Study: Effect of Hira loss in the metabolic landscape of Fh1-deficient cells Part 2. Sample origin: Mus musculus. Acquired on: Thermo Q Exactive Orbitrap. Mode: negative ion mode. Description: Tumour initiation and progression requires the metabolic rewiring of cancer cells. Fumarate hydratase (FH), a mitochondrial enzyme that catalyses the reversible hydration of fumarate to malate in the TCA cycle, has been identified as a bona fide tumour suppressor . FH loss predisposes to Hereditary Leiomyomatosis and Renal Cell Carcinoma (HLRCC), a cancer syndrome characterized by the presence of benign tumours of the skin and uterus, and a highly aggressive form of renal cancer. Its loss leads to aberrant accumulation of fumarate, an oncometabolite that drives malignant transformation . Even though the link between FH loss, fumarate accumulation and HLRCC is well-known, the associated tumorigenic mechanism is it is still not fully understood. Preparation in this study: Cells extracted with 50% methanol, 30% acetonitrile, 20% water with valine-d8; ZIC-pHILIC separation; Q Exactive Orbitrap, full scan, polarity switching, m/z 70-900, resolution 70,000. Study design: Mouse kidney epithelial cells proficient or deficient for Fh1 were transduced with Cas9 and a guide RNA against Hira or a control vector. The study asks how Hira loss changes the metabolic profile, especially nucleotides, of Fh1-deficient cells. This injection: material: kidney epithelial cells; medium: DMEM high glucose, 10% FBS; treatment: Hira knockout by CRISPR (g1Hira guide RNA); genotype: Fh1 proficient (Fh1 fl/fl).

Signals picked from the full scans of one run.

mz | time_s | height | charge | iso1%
169.066 | 637 | 9.4e4 | - | -
90.971 | 637 | 9.3e4 | - | -
158.082 | 637 | 8.5e4 | - | -
377.143 | 637 | 7.2e4 | - | -
319.027 | 638 | 5.5e5 | - | -
159.066 | 638 | 2.1e5 | - | -
206.047 | 638 | 1.7e5 | - | -
166.051 | 638 | 1.4e5 | - | -
95.980 | 638 | 1.0e5 | - | -
96.978 | 638 | 8.2e4 | - | -
273.008 | 638 | 7.5e4 | - | -
103.999 | 639 | 5.2e5 | - | -
172.958 | 639 | 1.7e5 | - | -
219.167 | 639 | 1.0e5 | - | -
140.919 | 639 | 8.0e4 | - | -
126.056 | 639 | 8.0e4 | - | -
78.919 | 641 | 1.9e5 | - | -
170.082 | 641 | 1.4e5 | - | -
386.183 | 641 | 8.6e4 | - | -
250.037 | 641 | 8.5e4 | - | -
142.917 | 641 | 8.3e4 | - | -
381.204 | 641 | 7.6e4 | - | -
262.145 | 641 | 7.5e4 | - | -
514.107 | 641 | 7.1e4 | - | -
200.174 | 641 | 6.6e4 | - | -
293.176 | 642 | 5.2e5 | 1 | 21
278.001 | 642 | 4.7e5 | - | -
404.189 | 642 | 3.0e5 | 1 | 26
156.067 | 642 | 2.6e5 | - | -
686.101 | 642 | 1.9e5 | 1 | 25
293.080 | 642 | 1.9e5 | - | -
189.077 | 642 | 1.8e5 | - | -
154.037 | 642 | 1.7e5 | - | -
226.109 | 642 | 1.3e5 | - | -
174.077 | 642 | 1.1e5 | - | -
119.035 | 642 | 1.1e5 | - | -
227.093 | 642 | 1.1e5 | - | -
76.970 | 642 | 1.0e5 | - | -
368.038 | 642 | 1.0e5 | - | -
264.109 | 642 | 9.8e4 | - | -
557.145 | 642 | 9.7e4 | - | -
331.556 | 642 | 9.0e4 | - | -
149.061 | 642 | 8.2e4 | - | -
274.141 | 642 | 7.6e4 | - | -
260.129 | 642 | 6.6e4 | - | -
285.135 | 643 | 6.6e5 | 1 | 16
321.131 | 643 | 4.3e5 | - | -
231.060 | 643 | 4.3e5 | - | -
309.110 | 643 | 4.2e5 | 1 | 17
238.128 | 643 | 4.1e5 | - | -
286.060 | 643 | 3.9e5 | - | -
116.929 | 643 | 3.8e5 | - | -
284.099 | 643 | 3.6e5 | - | -
305.099 | 643 | 3.4e5 | - | -
164.035 | 643 | 3.4e5 | - | -
194.906 | 643 | 3.2e5 | - | -
286.115 | 643 | 2.6e5 | - | -
187.061 | 643 | 2.0e5 | - | -
244.119 | 643 | 1.9e5 | - | -
242.104 | 643 | 1.8e5 | - | -
216.088 | 643 | 1.6e5 | - | -
331.072 | 643 | 1.4e5 | - | -
434.135 | 643 | 1.4e5 | - | -
175.061 | 643 | 1.3e5 | - | -
303.145 | 643 | 1.2e5 | - | -
223.994 | 643 | 1.1e5 | - | -
265.148 | 643 | 1.1e5 | - | -
211.061 | 643 | 1.1e5 | - | -
135.971 | 643 | 8.2e4 | - | -
307.167 | 643 | 7.9e4 | - | -
144.028 | 643 | 7.8e4 | - | -
185.046 | 643 | 7.5e4 | - | -
376.119 | 643 | 7.5e4 | - | -
333.060 | 643 | 7.2e4 | - | -
224.093 | 643 | 7.1e4 | - | -
217.072 | 643 | 7.0e4 | - | -
300.120 | 643 | 6.9e4 | - | -
99.082 | 643 | 6.9e4 | - | -
73.030 | 645 | 7.8e5 | - | -
157.051 | 645 | 3.9e5 | - | -
72.009 | 645 | 3.7e5 | - | -
315.123 | 645 | 3.1e5 | - | -
241.145 | 645 | 2.8e5 | - | -
329.124 | 645 | 2.6e5 | 1 | 25
139.007 | 645 | 2.6e5 | - | -
80.917 | 645 | 1.9e5 | - | -
201.077 | 645 | 1.6e5 | - | -
446.152 | 645 | 1.5e5 | - | -
310.130 | 645 | 1.5e5 | - | -
154.087 | 645 | 1.4e5 | - | -
277.050 | 645 | 1.4e5 | - | -
111.009 | 645 | 1.3e5 | - | -
219.164 | 645 | 1.3e5 | - | -
189.041 | 645 | 1.2e5 | - | -
684.085 | 645 | 1.2e5 | - | -
243.088 | 645 | 1.2e5 | - | -
873.190 | 645 | 1.2e5 | - | -
426.036 | 645 | 1.1e5 | - | -
342.168 | 645 | 1.1e5 | - | -
202.012 | 645 | 9.9e4 | - | -
245.103 | 645 | 9.0e4 | - | -
223.109 | 645 | 8.3e4 | - | -
404.105 | 645 | 8.1e4 | - | -
188.093 | 646 | 4.3e5 | - | -
217.064 | 646 | 3.6e5 | - | -
238.109 | 646 | 3.4e5 | - | -
99.045 | 646 | 2.2e5 | - | -
104.032 | 646 | 2.0e5 | - | -
215.056 | 646 | 1.9e5 | - | -
539.146 | 646 | 1.8e5 | - | -
324.095 | 646 | 1.8e5 | - | -
104.039 | 646 | 1.7e5 | - | -
767.145 | 646 | 1.7e5 | - | -
209.078 | 646 | 1.6e5 | - | -
421.158 | 646 | 1.3e5 | - | -
240.144 | 646 | 1.1e5 | - | -
105.032 | 646 | 9.9e4 | - | -
396.167 | 646 | 9.0e4 | - | -
216.067 | 646 | 8.8e4 | - | -
273.093 | 646 | 8.8e4 | - | -
196.098 | 646 | 8.2e4 | - | -
424.033 | 646 | 8.2e4 | - | -
486.247 | 646 | 8.0e4 | - | -
203.056 | 646 | 7.7e4 | - | -
199.073 | 646 | 7.1e4 | - | -
653.141 | 647 | 4.7e5 | 1 | 34
404.054 | 647 | 4.6e5 | 1 | 25
321.088 | 647 | 2.9e5 | - | -
173.045 | 647 | 2.6e5 | - | -
243.028 | 647 | 2.1e5 | - | -
155.071 | 647 | 1.3e5 | - | -
326.125 | 647 | 1.2e5 | - | -
229.072 | 647 | 1.2e5 | - | -
548.097 | 647 | 9.1e4 | - | -
431.092 | 647 | 8.8e4 | - | -
305.045 | 648 | 6.9e5 | - | -
304.061 | 648 | 4.5e5 | 1 | 16
123.902 | 648 | 2.5e5 | - | -
254.079 | 648 | 1.7e5 | - | -
329.062 | 648 | 1.6e5 | - | -
92.026 | 648 | 1.1e5 | - | -
194.082 | 648 | 7.6e4 | - | -
123.020 | 648 | 7.6e4 | - | -
76.521 | 649 | 4.9e5 | - | -
388.001 | 649 | 4.8e5 | - | -
245.078 | 649 | 4.6e5 | - | -
386.004 | 649 | 4.3e5 | - | -
406.002 | 649 | 3.4e5 | - | -
288.067 | 649 | 3.0e5 | - | -
636.146 | 649 | 2.8e5 | - | -
152.002 | 649 | 1.3e5 | - | -
403.060 | 649 | 1.1e5 | - | -
478.081 | 649 | 8.3e4 | - | -
153.072 | 649 | 8.2e4 | - | -
121.066 | 649 | 7.1e4 | - | -
824.249 | 651 | 2.3e5 | 1 | 34
343.995 | 651 | 1.3e5 | - | -
211.134 | 651 | 1.3e5 | - | -
246.062 | 651 | 1.0e5 | - | -
359.169 | 651 | 9.8e4 | - | -
143.046 | 651 | 9.7e4 | - | -
135.541 | 651 | 9.2e4 | - | -
228.099 | 651 | 9.0e4 | - | -
153.067 | 651 | 6.8e4 | - | -
85.030 | 652 | 5.4e5 | - | -
306.106 | 652 | 2.3e5 | - | -
177.034 | 652 | 1.5e5 | - | -
127.040 | 652 | 1.4e5 | - | -
637.141 | 652 | 1.2e5 | - | -
262.087 | 652 | 1.2e5 | - | -
125.900 | 652 | 1.0e5 | - | -
160.007 | 652 | 8.2e4 | - | -
78.959 | 652 | 7.2e4 | - | -
306.019 | 653 | 2.6e5 | - | -
306.111 | 653 | 1.6e5 | - | -
129.541 | 653 | 8.8e4 | - | -
306.092 | 654 | 5.4e5 | - | -
306.133 | 654 | 2.7e5 | - | -
257.078 | 654 | 1.5e5 | - | -
146.013 | 654 | 9.8e4 | - | -
98.025 | 656 | 8.4e5 | - | -
809.157 | 656 | 4.9e5 | 1 | 35
96.009 | 656 | 4.6e5 | - | -
274.105 | 656 | 2.9e5 | - | -
146.068 | 656 | 2.8e5 | - | -
225.099 | 656 | 2.1e5 | - | -
86.025 | 656 | 1.8e5 | - | -
518.168 | 656 | 1.3e5 | - | -
310.078 | 656 | 1.1e5 | - | -
110.985 | 657 | 3.2e5 | - | -
121.041 | 657 | 2.2e5 | - | -
418.070 | 657 | 2.0e5 | - | -
258.039 | 657 | 2.0e5 | - | -
183.971 | 657 | 1.9e5 | - | -
425.137 | 657 | 1.3e5 | - | -
94.030 | 657 | 1.2e5 | - | -
293.100 | 658 | 9.6e5 | 1 | 14
117.019 | 658 | 7.4e5 | - | -
245.971 | 658 | 2.8e5 | - | -
383.084 | 658 | 2.2e5 | - | -
